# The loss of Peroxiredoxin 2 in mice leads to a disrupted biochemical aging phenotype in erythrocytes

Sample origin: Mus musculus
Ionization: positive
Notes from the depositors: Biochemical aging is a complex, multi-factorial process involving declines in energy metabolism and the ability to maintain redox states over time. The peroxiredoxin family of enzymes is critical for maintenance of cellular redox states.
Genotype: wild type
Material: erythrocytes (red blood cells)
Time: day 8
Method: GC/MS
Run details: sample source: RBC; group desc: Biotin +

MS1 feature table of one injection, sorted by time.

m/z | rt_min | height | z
135.1 | 10.03 | 9.9e4 | -
84.1 | 10.03 | 9.8e4 | -
192.1 | 10.03 | 9.8e4 | -
60.1 | 10.03 | 9.7e4 | -
63.1 | 10.03 | 9.5e4 | -
158.2 | 10.03 | 9.2e4 | -
330.3 | 10.03 | 8.5e4 | 1
56.1 | 10.03 | 8.5e4 | -
189.0 | 10.03 | 8.4e4 | -
168.9 | 10.03 | 7.9e4 | -
190.0 | 10.03 | 7.7e4 | -
104.1 | 10.03 | 7.4e4 | -
68.9 | 10.03 | 7.3e4 | -
153.2 | 10.03 | 6.5e4 | -
165.1 | 10.03 | 6.4e4 | -
204.4 | 10.03 | 6.4e4 | -
327.1 | 10.03 | 6.0e4 | -
210.3 | 10.03 | 2.6e5 | -
58.0 | 10.03 | 2.5e5 | -
70.1 | 10.03 | 1.8e5 | -
89.2 | 10.03 | 1.8e5 | -
57.1 | 10.03 | 1.7e5 | -
90.0 | 10.03 | 8.6e4 | -
223.1 | 10.03 | 7.8e4 | -
96.0 | 10.03 | 7.8e4 | -
162.9 | 10.03 | 6.4e4 | -
188.2 | 10.03 | 6.3e4 | -
202.2 | 10.03 | 6.0e4 | -
217.2 | 10.06 | 1.4e5 | -
265.2 | 10.07 | 1.8e5 | -
266.2 | 10.07 | 6.8e4 | -
280.3 | 10.07 | 8.2e4 | -
149.1 | 10.08 | 8.1e4 | -
299.1 | 10.08 | 7.2e4 | -
66.2 | 10.09 | 6.2e4 | 1
191.2 | 10.09 | 7.1e4 | -
241.3 | 10.10 | 7.8e4 | -
257.2 | 10.11 | 2.5e5 | 1
273.2 | 10.11 | 1.6e5 | 1
229.1 | 10.11 | 9.2e4 | -
259.0 | 10.11 | 9.0e4 | -
204.2 | 10.11 | 8.3e4 | -
361.1 | 10.11 | 8.1e4 | 1
256.7 | 10.11 | 7.8e4 | -
149.1 | 10.11 | 6.2e4 | -
217.2 | 10.11 | 6.2e4 | -
72.4 | 10.11 | 2.6e5 | -
117.0 | 10.11 | 6.4e4 | -
141.4 | 10.12 | 1.2e5 | -
174.2 | 10.12 | 1.9e5 | -
214.3 | 10.12 | 1.0e5 | -
102.3 | 10.12 | 6.3e4 | -
70.2 | 10.16 | 5.9e4 | -
142.2 | 10.16 | 5.8e4 | -
157.1 | 10.16 | 9.1e4 | -
206.0 | 10.16 | 6.6e4 | -
131.0 | 10.17 | 5.9e4 | -
69.0 | 10.18 | 7.6e4 | -
146.9 | 10.18 | 2.3e5 | -
206.6 | 10.19 | 1.7e5 | -
72.5 | 10.21 | 1.3e5 | -
96.1 | 10.21 | 7.4e4 | -
299.1 | 10.21 | 7.2e4 | -
76.7 | 10.23 | 8.1e4 | -
133.1 | 10.23 | 7.2e4 | -
149.2 | 10.24 | 6.8e4 | -
217.3 | 10.25 | 6.2e4 | -
77.1 | 10.25 | 1.1e5 | -
281.1 | 10.26 | 1.0e5 | -
209.2 | 10.27 | 9.6e4 | -
146.8 | 10.28 | 1.6e5 | -
207.9 | 10.28 | 1.1e5 | -
221.4 | 10.29 | 5.9e4 | -
221.0 | 10.30 | 1.0e5 | -
206.3 | 10.30 | 9.8e4 | -
190.7 | 10.30 | 5.8e4 | -
96.1 | 10.31 | 8.1e4 | -
191.2 | 10.32 | 8.0e4 | -
217.1 | 10.32 | 7.4e4 | -
208.1 | 10.33 | 1.3e5 | -
129.0 | 10.33 | 1.3e5 | -
116.9 | 10.33 | 1.2e5 | -
72.2 | 10.33 | 7.5e4 | -
132.2 | 10.33 | 5.9e4 | -
285.4 | 10.33 | 1.4e5 | 1
77.1 | 10.36 | 7.0e4 | -
149.2 | 10.37 | 6.7e4 | -
191.1 | 10.38 | 8.1e4 | -
218.2 | 10.38 | 6.6e4 | -
217.3 | 10.39 | 6.2e4 | -
281.3 | 10.39 | 1.3e5 | 1
327.1 | 10.40 | 1.0e5 | -
405.3 | 10.41 | 1.3e5 | 1
328.1 | 10.41 | 8.5e4 | -
146.5 | 10.41 | 8.5e4 | -
96.2 | 10.41 | 6.8e4 | -
206.6 | 10.42 | 1.9e5 | -
147.7 | 10.42 | 9.2e4 | -
149.1 | 10.44 | 1.1e5 | -
281.1 | 10.44 | 8.8e4 | -
264.1 | 10.45 | 7.2e4 | -
299.2 | 10.45 | 6.2e4 | -
148.2 | 10.47 | 9.1e4 | -
96.2 | 10.47 | 7.5e4 | -
299.1 | 10.48 | 5.9e4 | -
72.4 | 10.50 | 2.6e5 | -
519.5 | 10.50 | 7.3e4 | -
188.1 | 10.51 | 2.0e5 | -
72.0 | 10.51 | 1.6e5 | -
518.2 | 10.51 | 1.3e5 | -
428.1 | 10.51 | 1.2e5 | -
189.0 | 10.51 | 7.5e4 | -
174.0 | 10.51 | 7.4e4 | -
429.5 | 10.51 | 6.3e4 | -
71.2 | 10.51 | 8.3e4 | -
100.2 | 10.51 | 7.7e4 | -
74.6 | 10.54 | 8.5e4 | -
209.1 | 10.54 | 1.0e5 | -
205.2 | 10.55 | 7.3e4 | -
204.2 | 10.55 | 9.0e4 | -
281.1 | 10.56 | 8.0e4 | -
66.2 | 10.56 | 6.5e4 | -
191.1 | 10.56 | 7.7e4 | -
72.1 | 10.57 | 7.8e4 | -
190.8 | 10.57 | 7.6e4 | -
104.0 | 10.60 | 1.8e5 | -
96.0 | 10.60 | 9.4e4 | -
134.1 | 10.60 | 8.3e4 | -
89.9 | 10.60 | 2.2e5 | -
78.1 | 10.60 | 1.9e5 | -
56.1 | 10.60 | 1.4e5 | -
119.2 | 10.60 | 1.4e5 | -
65.1 | 10.60 | 1.4e5 | -
79.0 | 10.60 | 1.3e5 | -
71.2 | 10.60 | 1.1e5 | -
69.1 | 10.60 | 9.1e4 | -
245.3 | 10.60 | 8.1e4 | -
103.0 | 10.60 | 7.7e4 | -
116.9 | 10.60 | 6.9e4 | -
76.1 | 10.60 | 6.2e4 | -
117.2 | 10.60 | 6.0e4 | -
104.2 | 10.61 | 1.5e5 | -
77.0 | 10.61 | 1.5e5 | -
208.1 | 10.61 | 1.5e5 | -
106.1 | 10.61 | 7.8e4 | -
85.1 | 10.61 | 7.2e4 | -
116.3 | 10.61 | 6.2e4 | -
148.2 | 10.61 | 9.5e4 | -
204.3 | 10.62 | 5.8e4 | -
206.4 | 10.64 | 1.2e5 | -
281.3 | 10.64 | 7.3e4 | -
75.0 | 10.69 | 2.0e5 | -
72.3 | 10.69 | 6.2e4 | -
72.8 | 10.69 | 2.0e5 | -
133.2 | 10.70 | 6.3e4 | -
254.2 | 10.71 | 9.1e4 | 1
67.1 | 10.72 | 6.3e4 | -
128.4 | 10.73 | 2.0e5 | -
127.8 | 10.73 | 1.5e5 | -
155.3 | 10.73 | 1.4e5 | -
86.0 | 10.73 | 1.2e5 | -
218.3 | 10.73 | 8.2e4 | -
72.0 | 10.73 | 2.4e5 | -
146.3 | 10.73 | 1.6e5 | -
200.1 | 10.73 | 1.5e5 | -
129.1 | 10.73 | 1.4e5 | -
231.2 | 10.73 | 1.4e5 | -
86.3 | 10.73 | 1.4e5 | -
100.1 | 10.73 | 1.4e5 | -
172.3 | 10.73 | 1.2e5 | -
131.1 | 10.73 | 1.2e5 | -
69.1 | 10.73 | 1.2e5 | -
214.1 | 10.73 | 1.0e5 | 1
148.2 | 10.73 | 9.7e4 | -
55.2 | 10.73 | 7.8e4 | -
112.2 | 10.73 | 7.3e4 | -
160.1 | 10.73 | 7.3e4 | -
83.2 | 10.73 | 6.7e4 | -
97.2 | 10.73 | 6.7e4 | -
149.2 | 10.73 | 6.4e4 | -
316.4 | 10.73 | 6.3e4 | -
117.1 | 10.73 | 6.1e4 | -
57.2 | 10.73 | 6.0e4 | -
71.2 | 10.73 | 6.0e4 | -
232.1 | 10.73 | 5.8e4 | -
133.0 | 10.73 | 1.9e5 | -
59.1 | 10.73 | 1.8e5 | -
77.1 | 10.73 | 1.2e5 | -
132.2 | 10.73 | 9.5e4 | -
229.0 | 10.73 | 9.4e4 | -
127.2 | 10.73 | 9.4e4 | -
88.2 | 10.73 | 9.1e4 | -
115.1 | 10.73 | 8.0e4 | -
202.2 | 10.73 | 7.8e4 | -
203.2 | 10.73 | 7.4e4 | -
218.0 | 10.73 | 6.4e4 | -
76.1 | 10.73 | 6.3e4 | -
96.2 | 10.74 | 7.6e4 | -
206.5 | 10.75 | 7.4e4 | -
281.1 | 10.77 | 1.1e5 | -
74.4 | 10.78 | 8.8e4 | -
116.5 | 10.78 | 6.2e4 | -
129.1 | 10.79 | 8.2e4 | -
299.1 | 10.88 | 7.8e4 | -
146.4 | 10.88 | 7.9e4 | -
148.2 | 10.89 | 8.5e4 | -
281.3 | 10.91 | 5.8e4 | -
131.2 | 10.92 | 5.8e4 | -
209.2 | 10.94 | 8.8e4 | -
299.3 | 10.94 | 1.3e5 | 1
75.8 | 10.95 | 5.8e4 | -
217.2 | 10.96 | 9.4e4 | -
96.1 | 10.96 | 9.4e4 | -
74.1 | 10.96 | 9.0e4 | -
149.1 | 10.96 | 1.8e5 | 1
205.2 | 10.97 | 6.5e4 | -
133.1 | 10.97 | 8.1e4 | -
203.9 | 10.99 | 1.3e5 | -
206.3 | 11.00 | 9.1e4 | -
281.0 | 11.01 | 1.1e5 | -
146.5 | 11.01 | 7.4e4 | -
96.1 | 11.02 | 7.0e4 | -
282.4 | 11.03 | 5.9e4 | -
191.3 | 11.03 | 6.5e4 | -
190.9 | 11.04 | 9.1e4 | -
206.3 | 11.05 | 9.7e4 | -
96.1 | 11.06 | 7.1e4 | -
133.2 | 11.07 | 7.2e4 | -
148.5 | 11.07 | 6.4e4 | -
281.2 | 11.08 | 1.0e5 | -
72.4 | 11.08 | 7.8e4 | -
146.3 | 11.09 | 7.3e4 | -
206.5 | 11.09 | 1.0e5 | -
148.1 | 11.10 | 9.5e4 | -
206.1 | 11.11 | 7.0e4 | -
217.2 | 11.12 | 1.8e5 | 1
299.2 | 11.12 | 6.4e4 | -
76.6 | 11.12 | 6.3e4 | -
96.1 | 11.12 | 7.5e4 | -
74.1 | 11.12 | 7.3e4 | -
191.2 | 11.15 | 6.3e4 | -
281.1 | 11.16 | 1.2e5 | -
206.7 | 11.17 | 2.0e5 | -
299.0 | 11.17 | 6.9e4 | -
209.1 | 11.18 | 1.2e5 | -
146.6 | 11.20 | 1.4e5 | -
208.2 | 11.22 | 1.6e5 | -
191.1 | 11.23 | 6.4e4 | -
96.0 | 11.23 | 8.0e4 | -
206.1 | 11.24 | 6.2e4 | -
74.5 | 11.24 | 1.4e5 | -
117.1 | 11.25 | 6.1e4 | -
77.0 | 11.26 | 7.7e4 | -
193.2 | 11.27 | 6.5e4 | -
208.1 | 11.28 | 1.5e5 | -
66.1 | 11.29 | 5.8e4 | -
299.2 | 11.30 | 8.4e4 | -
146.1 | 11.30 | 7.8e4 | -
209.2 | 11.33 | 7.6e4 | -
281.1 | 11.35 | 7.8e4 | -
130.1 | 11.35 | 1.7e5 | -
71.7 | 11.35 | 1.1e5 | -
283.3 | 11.35 | 6.7e4 | -
93.1 | 11.35 | 6.3e4 | -
116.1 | 11.35 | 2.2e5 | -
131.2 | 11.35 | 2.1e5 | -
57.1 | 11.35 | 1.8e5 | -
69.2 | 11.35 | 1.6e5 | -
133.1 | 11.35 | 1.5e5 | -
201.3 | 11.35 | 1.3e5 | 1
206.4 | 11.35 | 1.2e5 | -
311.7 | 11.35 | 1.1e5 | -
59.1 | 11.35 | 9.0e4 | -
115.0 | 11.35 | 9.0e4 | -
285.3 | 11.35 | 7.9e4 | -
81.1 | 11.35 | 7.9e4 | -
135.1 | 11.35 | 7.4e4 | -
98.2 | 11.35 | 7.0e4 | -
70.1 | 11.35 | 6.9e4 | -
159.0 | 11.35 | 6.6e4 | -
97.2 | 11.35 | 6.3e4 | -
269.2 | 11.35 | 6.0e4 | -
84.1 | 11.35 | 6.0e4 | -
69.1 | 11.36 | 2.4e5 | 1
127.9 | 11.36 | 1.1e5 | -
96.1 | 11.36 | 1.1e5 | -
61.1 | 11.36 | 1.0e5 | -
56.1 | 11.36 | 9.0e4 | -
115.4 | 11.36 | 7.5e4 | -
316.2 | 11.36 | 7.0e4 | -
134.0 | 11.36 | 6.4e4 | -
128.6 | 11.36 | 2.3e5 | -
191.1 | 11.36 | 1.0e5 | -
208.9 | 11.36 | 7.6e4 | -
281.4 | 11.37 | 9.3e4 | -
96.1 | 11.39 | 6.9e4 | -
280.9 | 11.40 | 8.8e4 | -
132.2 | 11.40 | 6.7e4 | -
72.6 | 11.42 | 1.8e5 | -
300.3 | 11.44 | 6.3e4 | -
74.6 | 11.47 | 8.1e4 | -
72.7 | 11.49 | 1.7e5 | -
96.2 | 11.50 | 1.3e5 | -
72.1 | 11.50 | 5.8e4 | -
149.0 | 11.52 | 6.3e4 | -
209.1 | 11.53 | 1.1e5 | -
93.1 | 11.53 | 6.6e4 | -
318.3 | 11.54 | 1.6e5 | -
218.2 | 11.54 | 1.4e5 | -
204.2 | 11.54 | 1.4e5 | -
317.5 | 11.54 | 1.0e5 | -
96.1 | 11.54 | 8.3e4 | -
319.3 | 11.54 | 7.6e4 | -
303.8 | 11.54 | 6.4e4 | -
219.1 | 11.54 | 6.3e4 | -
72.1 | 11.54 | 6.3e4 | -
191.1 | 11.54 | 2.4e5 | 1
221.2 | 11.54 | 9.8e4 | 1
216.4 | 11.54 | 6.9e4 | -
300.2 | 11.54 | 6.3e4 | -
190.3 | 11.54 | 6.2e4 | -
211.2 | 11.54 | 6.1e4 | -
299.4 | 11.55 | 1.4e5 | -
315.3 | 11.55 | 6.3e4 | -
281.1 | 11.56 | 1.4e5 | -
72.4 | 11.56 | 6.4e4 | -
119.1 | 11.58 | 6.9e4 | -
117.0 | 11.61 | 1.3e5 | -
70.3 | 11.61 | 1.0e5 | -
96.0 | 11.61 | 8.0e4 | -
273.6 | 11.61 | 7.7e4 | -
75.9 | 11.61 | 7.6e4 | -
84.4 | 11.61 | 5.9e4 | -
78.0 | 11.62 | 2.0e5 | -
69.2 | 11.62 | 1.8e5 | -
119.1 | 11.62 | 1.8e5 | -
56.2 | 11.62 | 1.7e5 | -
89.2 | 11.62 | 1.6e5 | -
132.3 | 11.62 | 1.5e5 | -
85.2 | 11.62 | 1.5e5 | -
70.1 | 11.62 | 1.5e5 | -
65.1 | 11.62 | 1.4e5 | -
79.1 | 11.62 | 1.3e5 | -
148.2 | 11.62 | 1.1e5 | -
67.2 | 11.62 | 9.5e4 | -
118.5 | 11.62 | 7.7e4 | -
128.4 | 11.62 | 7.7e4 | -
117.3 | 11.62 | 7.3e4 | -
95.1 | 11.62 | 6.1e4 | -
83.2 | 11.62 | 5.9e4 | -
54.0 | 11.62 | 5.8e4 | -
77.1 | 11.62 | 1.8e5 | -
106.1 | 11.62 | 1.3e5 | -
118.1 | 11.62 | 7.1e4 | -
315.3 | 11.62 | 7.1e4 | -
116.1 | 11.62 | 7.0e4 | -
120.1 | 11.62 | 6.6e4 | -
215.1 | 11.62 | 6.2e4 | -
315.1 | 11.62 | 1.9e5 | -
72.1 | 11.62 | 1.6e5 | -
357.2 | 11.62 | 1.5e5 | -
206.5 | 11.62 | 1.2e5 | -
74.0 | 11.62 | 1.1e5 | -
300.1 | 11.62 | 1.0e5 | -
358.3 | 11.62 | 8.9e4 | 1
314.5 | 11.62 | 8.3e4 | -
103.0 | 11.62 | 7.5e4 | -
129.0 | 11.62 | 6.1e4 | -
356.4 | 11.62 | 5.8e4 | -
316.2 | 11.63 | 9.0e4 | 1
281.0 | 11.64 | 9.2e4 | -
146.3 | 11.64 | 6.2e4 | -
74.8 | 11.67 | 1.5e5 | -
146.1 | 11.68 | 6.0e4 | -
131.0 | 11.70 | 7.7e4 | -
146.8 | 11.70 | 1.8e5 | -
190.9 | 11.70 | 6.8e4 | -
133.1 | 11.71 | 7.3e4 | -
221.2 | 11.71 | 7.9e4 | -
75.4 | 11.72 | 7.4e4 | -
205.4 | 11.75 | 7.0e4 | -
146.1 | 11.76 | 6.8e4 | -
300.2 | 11.77 | 7.5e4 | -
281.1 | 11.78 | 1.2e5 | -
72.5 | 11.82 | 1.4e5 | -
148.1 | 11.82 | 6.6e4 | -
327.2 | 11.82 | 1.6e5 | 1
103.0 | 11.82 | 6.1e4 | -
327.5 | 11.82 | 1.1e5 | -
93.1 | 11.84 | 8.4e4 | -
191.1 | 11.84 | 1.0e5 | -
76.1 | 11.85 | 6.5e4 | -
77.0 | 11.85 | 8.4e4 | -
209.2 | 11.86 | 1.0e5 | -
206.4 | 11.87 | 1.0e5 | -
210.9 | 11.87 | 6.5e4 | -
96.1 | 11.88 | 6.2e4 | -
283.1 | 11.89 | 6.0e4 | -
611.3 | 11.92 | 1.7e5 | 1
341.3 | 11.92 | 1.6e5 | -
